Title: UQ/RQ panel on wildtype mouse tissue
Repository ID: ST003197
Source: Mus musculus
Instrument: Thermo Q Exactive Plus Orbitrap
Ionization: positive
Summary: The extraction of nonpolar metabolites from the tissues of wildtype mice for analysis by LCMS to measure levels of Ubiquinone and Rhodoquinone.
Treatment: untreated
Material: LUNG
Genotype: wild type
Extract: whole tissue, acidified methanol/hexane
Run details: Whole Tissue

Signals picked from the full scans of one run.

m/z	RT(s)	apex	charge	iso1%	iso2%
796.674	304	3.6e4	-	-	-
645.453	304	3.5e4	-	-	-
849.575	304	3.0e4	-	-	-
763.506	304	3.0e4	-	-	-
800.584	304	2.9e4	-	-	-
996.679	304	2.9e4	-	-	-
807.532	304	2.7e4	-	-	-
694.464	304	2.6e4	-	-	-
728.413	304	2.5e4	-	-	-
848.620	304	2.3e4	-	-	-
788.613	304	2.3e4	-	-	-
926.695	305	5.6e4	-	-	-
723.468	305	5.0e4	-	-	-
993.673	305	4.9e4	-	-	-
673.488	305	4.8e4	-	-	-
831.647	305	4.7e4	-	-	-
954.720	305	3.7e4	-	-	-
733.558	305	2.7e4	-	-	-
736.655	305	2.5e4	-	-	-
681.402	305	2.4e4	-	-	-
692.466	305	2.3e4	-	-	-
792.690	306	3.0e4	-	-	-
650.448	306	2.3e4	-	-	-
811.642	306	3.4e4	-	-	-
827.575	306	3.0e4	-	-	-
706.477	306	2.8e4	-	-	-
932.675	307	5.9e4	-	-	-
942.729	307	5.7e4	-	-	-
906.653	307	5.7e4	-	-	-
753.488	307	5.5e4	1	29	-
838.668	307	4.8e4	-	-	-
955.733	307	4.7e4	1	56	-
626.589	307	4.4e4	-	-	-
930.717	307	4.3e4	-	-	-
749.530	307	3.5e4	-	-	-
650.436	307	3.5e4	-	-	-
960.708	307	3.4e4	-	-	-
972.748	307	3.3e4	-	-	-
765.504	307	3.2e4	-	-	-
786.601	307	3.1e4	-	-	-
661.431	307	2.9e4	-	-	-
958.718	307	2.9e4	-	-	-
636.418	307	2.7e4	-	-	-
672.517	307	2.7e4	-	-	-
716.557	307	2.6e4	-	-	-
746.523	307	2.5e4	-	-	-
813.664	307	6.7e4	-	-	-
879.747	307	4.1e4	1	86	-
851.574	307	3.3e4	1	53	-
872.752	307	3.1e4	-	-	-
609.353	307	2.8e4	-	-	-
719.476	307	2.8e4	-	-	-
616.466	307	2.8e4	-	-	-
668.660	308	4.8e4	1	43	-
827.706	309	5.3e4	1	64	-
735.579	309	2.3e4	-	-	-
695.436	309	2.3e4	-	-	-
826.699	309	2.6e4	-	-	-
829.623	310	5.7e4	-	-	-
810.712	311	3.0e4	-	-	-
796.519	311	6.0e4	-	-	-
729.526	311	5.6e4	-	-	-
797.541	311	5.1e4	-	-	-
961.718	311	5.0e4	1	68	-
830.640	311	4.5e4	-	-	-
600.613	311	4.5e4	-	-	-
667.399	311	4.5e4	-	-	-
815.660	311	4.4e4	-	-	-
700.408	311	4.3e4	-	-	-
612.358	311	4.3e4	-	-	-
751.500	311	4.3e4	-	-	-
845.623	311	4.2e4	-	-	-
767.485	311	3.7e4	-	-	-
872.763	311	3.6e4	-	-	-
810.550	311	3.4e4	-	-	-
750.519	311	3.3e4	-	-	-
715.444	311	3.3e4	-	-	-
821.594	311	3.1e4	-	-	-
807.533	311	3.0e4	-	-	-
809.537	311	2.9e4	-	-	-
804.603	311	2.6e4	-	-	-
719.486	311	2.6e4	-	-	-
769.606	311	2.5e4	-	-	-
772.531	311	2.4e4	-	-	-
735.568	311	2.4e4	-	-	-
659.512	311	2.4e4	-	-	-
974.727	311	2.4e4	-	-	-
973.737	311	2.4e4	-	-	-
953.714	312	6.0e4	-	-	-
662.643	312	4.3e4	1	47	29
681.499	312	3.7e4	-	-	-
850.754	312	3.1e4	-	-	-
904.778	312	2.4e4	-	-	-
945.738	312	5.6e4	-	-	-
876.771	312	4.3e4	1	64	64
622.416	312	3.7e4	-	-	-
671.452	312	2.9e4	-	-	-
903.754	312	2.8e4	-	-	-
662.454	312	2.6e4	-	-	-
658.618	312	2.3e4	1	45	-
942.756	313	5.5e4	-	-	-
963.691	313	5.2e4	-	-	-
644.620	313	4.4e4	-	-	-
737.483	313	4.3e4	-	-	-
965.655	313	3.9e4	-	-	-
876.782	313	3.6e4	-	-	-
625.626	313	3.5e4	-	-	-
954.732	313	3.1e4	-	-	-
970.755	314	3.2e4	-	-	-
694.456	314	3.1e4	-	-	-
746.525	314	3.1e4	-	-	-
964.680	314	3.0e4	-	-	-
661.459	314	2.9e4	-	-	-
800.566	315	2.8e4	-	-	-
926.699	315	6.4e4	-	-	-
945.732	315	6.0e4	-	-	-
902.681	315	4.6e4	-	-	-
932.673	315	4.4e4	-	-	-
785.579	315	4.1e4	-	-	-
751.494	315	4.0e4	-	-	-
675.507	315	4.0e4	-	-	-
955.722	315	3.7e4	-	-	-
856.631	315	3.6e4	-	-	-
991.659	315	3.2e4	-	-	-
763.502	315	2.9e4	-	-	-
821.577	315	2.9e4	-	-	-
847.605	315	2.7e4	-	-	-
691.448	315	2.6e4	-	-	-
848.767	316	3.5e4	-	-	-
839.753	317	6.8e4	-	-	-
601.516	317	6.6e4	-	-	-
872.745	317	4.7e4	-	-	-
829.726	317	4.2e4	1	53	-
947.635	317	3.3e4	-	-	-
650.429	317	3.1e4	-	-	-
979.685	317	3.1e4	-	-	-
847.742	317	2.9e4	-	-	-
872.733	317	5.4e4	-	-	-
632.554	317	4.7e4	-	-	-
783.588	317	4.4e4	1	69	-
889.640	317	4.2e4	-	-	-
959.710	317	4.0e4	-	-	-
957.697	317	3.7e4	-	-	-
705.502	317	2.7e4	-	-	-
815.535	317	2.5e4	-	-	-
757.572	318	6.8e4	-	-	-
764.523	318	3.4e4	-	-	-
749.520	318	3.2e4	-	-	-
688.518	318	3.1e4	-	-	-
645.462	318	2.4e4	-	-	-
750.515	319	2.8e4	-	-	-
650.435	319	2.4e4	-	-	-
666.698	319	2.3e4	-	-	-
855.742	319	6.9e4	1	66	-
676.663	319	5.2e4	1	40	-
874.791	319	3.4e4	-	-	-
873.749	319	3.1e4	-	-	-
736.659	319	2.7e4	-	-	-
833.549	319	2.5e4	-	-	-
817.698	319	2.3e4	1	68	-
710.631	320	6.0e4	-	-	-
635.651	320	5.6e4	-	-	-
758.592	320	5.3e4	-	-	-
794.631	320	3.8e4	-	-	-
840.689	320	6.8e4	-	-	-
727.390	320	6.4e4	1	40	-
715.579	320	6.3e4	-	-	-
796.540	320	5.6e4	-	-	-
799.570	320	5.5e4	-	-	-
827.602	320	4.5e4	-	-	-
766.521	320	4.1e4	-	-	-
977.701	320	3.7e4	-	-	-
813.627	320	3.7e4	-	-	-
600.610	320	3.5e4	-	-	-
675.499	320	3.4e4	-	-	-
600.348	320	3.4e4	-	-	-
658.650	320	3.1e4	1	40	-
828.621	320	2.9e4	-	-	-
812.634	320	2.9e4	-	-	-
609.354	320	2.9e4	-	-	-
962.717	320	2.7e4	-	-	-
798.676	320	2.7e4	-	-	-
853.588	320	2.6e4	-	-	-
790.547	320	2.6e4	-	-	-
966.659	320	2.4e4	-	-	-
744.425	320	2.4e4	-	-	-
771.547	320	2.3e4	-	-	-
829.599	321	3.3e4	1	77	-
648.467	321	3.1e4	-	-	-
963.703	322	5.7e4	1	70	-
793.548	322	5.5e4	-	-	-
965.680	322	5.1e4	-	-	-
902.691	322	4.8e4	-	-	-
666.446	322	3.5e4	-	-	-
789.527	322	3.5e4	-	-	-
671.457	322	3.3e4	-	-	-
862.620	322	3.3e4	-	-	-
761.597	322	3.2e4	-	-	-
847.623	322	3.2e4	-	-	-
954.714	322	3.2e4	-	-	-
